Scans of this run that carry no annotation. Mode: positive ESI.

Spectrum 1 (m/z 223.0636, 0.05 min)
# mass  int
51.613  0.147
54.585  0.165
54.636  0.124
55.602  0.175
56.396  0.141
90.888  0.151
114.453  0.136
124.174  0.137
150.168  0.169
173.526  1.000

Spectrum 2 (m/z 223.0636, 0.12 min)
# mass  int
52.470  0.217
75.829  0.244
104.752  0.234
110.614  0.240
132.049  0.229
157.453  0.228
173.518  0.603
173.526  1.000
201.591  0.273
209.013  0.529

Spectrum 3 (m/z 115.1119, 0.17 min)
# mass  int
57.986  0.057
81.001  0.211
90.948  0.286
91.058  1.000
93.037  0.076
95.017  0.103
96.996  0.106
108.959  0.069

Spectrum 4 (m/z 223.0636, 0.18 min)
# mass  int
51.459  0.121
58.519  0.120
68.531  0.108
69.701  0.107
84.621  0.136
85.093  0.139
143.997  0.122
173.522  1.000
209.013  0.429
210.440  0.146

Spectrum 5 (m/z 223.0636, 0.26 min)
# mass  int
51.806  0.165
53.556  0.176
54.208  0.180
55.125  0.185
55.848  0.181
65.827  0.185
66.894  0.214
70.642  0.187
79.806  0.223
79.870  0.200
82.803  0.200
89.793  0.206
94.719  0.184
121.638  0.190
141.973  0.213
143.701  0.205
173.519  1.000

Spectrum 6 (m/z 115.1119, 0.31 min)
# mass  int
59.079  0.062
64.097  0.057
81.001  0.067
89.975  0.049
90.096  0.059
90.948  0.225
91.058  1.000
93.037  0.068
95.017  0.100
96.996  0.216
97.913  0.057
107.882  0.064
108.959  0.077

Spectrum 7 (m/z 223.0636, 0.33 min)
# mass  int
101.916  1.000
169.980  0.868
183.963  0.870
196.027  0.914

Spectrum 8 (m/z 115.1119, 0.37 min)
# mass  int
68.019  0.048
71.957  0.059
81.001  0.082
90.948  0.302
91.058  1.000
95.017  0.066
96.996  0.100

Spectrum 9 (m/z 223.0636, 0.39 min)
# mass  int
57.929  0.774
117.106  0.776
132.960  1.000
141.117  0.871

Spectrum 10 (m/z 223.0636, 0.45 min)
# mass  int
97.027  0.991
106.986  0.975
139.820  0.900
184.811  1.000

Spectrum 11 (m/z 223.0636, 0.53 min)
# mass  int
52.975  0.214
65.030  0.206
67.947  0.160
84.958  0.177
84.960  1.000
93.040  0.177
209.013  0.870

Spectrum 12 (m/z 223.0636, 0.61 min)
# mass  int
50.042  0.848
104.852  0.912
174.848  0.805
179.003  0.710
179.086  0.737
209.013  1.000

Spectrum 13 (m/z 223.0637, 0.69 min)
# mass  int
53.546  0.154
55.285  0.183
57.455  0.174
63.603  0.179
69.777  0.168
71.627  0.256
85.557  0.214
88.945  0.171
90.160  0.178
106.276  0.160
114.595  0.203
128.424  0.167
128.714  0.174
128.772  0.169
132.201  0.188
173.519  1.000
190.988  0.190
209.013  0.647

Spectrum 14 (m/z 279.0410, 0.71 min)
# mass  int
59.968  0.050
98.976  0.064
109.006  0.069
126.032  0.617
149.024  1.000
173.849  0.044
242.745  0.044
249.166  0.042
250.825  0.041

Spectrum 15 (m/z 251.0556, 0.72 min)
# mass  int
61.918  0.050
109.005  0.345
126.032  1.000
126.137  0.050
244.830  0.057

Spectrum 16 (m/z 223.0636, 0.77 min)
# mass  int
100.937  0.198
154.880  0.187
180.076  0.179
209.013  1.000

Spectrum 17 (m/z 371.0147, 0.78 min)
# mass  int
89.964  0.261
91.058  0.202
96.909  0.048
114.959  0.094
131.986  0.776
132.970  0.171
133.978  0.045
142.978  0.072
149.996  1.000
157.965  0.312
157.983  0.054
157.990  0.274
158.974  0.060
174.991  0.590
175.976  0.395
185.961  0.045
186.969  0.087
186.992  0.053
192.980  0.060
193.002  0.704
195.969  0.066
210.956  0.060
228.967  0.054
228.990  0.054
242.059  0.048
248.993  0.059
268.980  0.049
285.009  0.433

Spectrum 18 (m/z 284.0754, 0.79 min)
# mass  int
51.896  0.433
86.951  0.530
96.053  0.519
110.878  0.585
126.032  1.000
149.127  0.731

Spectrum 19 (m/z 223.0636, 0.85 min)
# mass  int
90.122  0.163
91.058  0.187
116.154  0.170
209.014  1.000

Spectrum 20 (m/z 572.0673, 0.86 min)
# mass  int
65.055  0.022
162.985  0.028
171.172  0.027
173.962  0.050
185.962  0.050
215.973  0.058
227.972  0.075
233.984  0.156
257.984  0.034
275.993  1.000
276.999  0.043
287.070  0.028
306.006  0.051
360.242  0.024
385.231  0.025
461.685  0.027
482.058  0.026
550.380  0.029

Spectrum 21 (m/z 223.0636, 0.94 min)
# mass  int
107.931  0.238
197.097  0.229
209.013  1.000
210.967  0.239

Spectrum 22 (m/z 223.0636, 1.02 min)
# mass  int
95.858  0.240
137.106  0.206
209.013  1.000
212.116  0.215

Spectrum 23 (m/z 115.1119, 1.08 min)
# mass  int
54.074  0.060
90.948  0.209
91.058  1.000
96.996  0.237

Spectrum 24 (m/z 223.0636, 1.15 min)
# mass  int
53.925  0.238
55.948  0.248
155.975  0.250
209.013  1.000

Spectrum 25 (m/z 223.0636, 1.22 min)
# mass  int
50.012  0.223
65.084  0.228
77.980  0.205
199.001  0.225
209.014  1.000

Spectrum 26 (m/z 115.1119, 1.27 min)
# mass  int
50.970  0.052
81.001  0.067
90.948  0.121
91.058  1.000
92.058  0.053
95.017  0.172
96.996  0.117

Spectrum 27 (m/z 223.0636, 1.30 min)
# mass  int
68.021  0.267
112.933  0.230
114.858  0.279
175.209  0.324
209.013  1.000

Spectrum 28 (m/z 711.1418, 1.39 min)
# mass  int
50.025  0.165
80.017  0.194
112.147  0.252
201.009  0.719
220.083  0.253
229.028  0.219
230.036  0.245
247.015  0.219
247.039  0.302
274.003  0.375
292.014  0.804
296.342  0.176
317.045  1.000
329.046  0.208
332.048  0.183
347.055  0.650
434.296  0.192
461.358  0.181
518.193  0.169

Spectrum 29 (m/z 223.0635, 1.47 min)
# mass  int
56.940  0.159
65.065  0.154
102.056  1.000
104.060  0.324
104.085  0.182
193.108  0.213
194.783  0.168
209.013  0.696

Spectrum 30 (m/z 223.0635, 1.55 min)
# mass  int
57.044  0.170
87.944  0.193
135.965  0.151
181.133  0.176
209.013  1.000

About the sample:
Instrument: Thermo Fusion
Material: metabolite standards
Run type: standard
Data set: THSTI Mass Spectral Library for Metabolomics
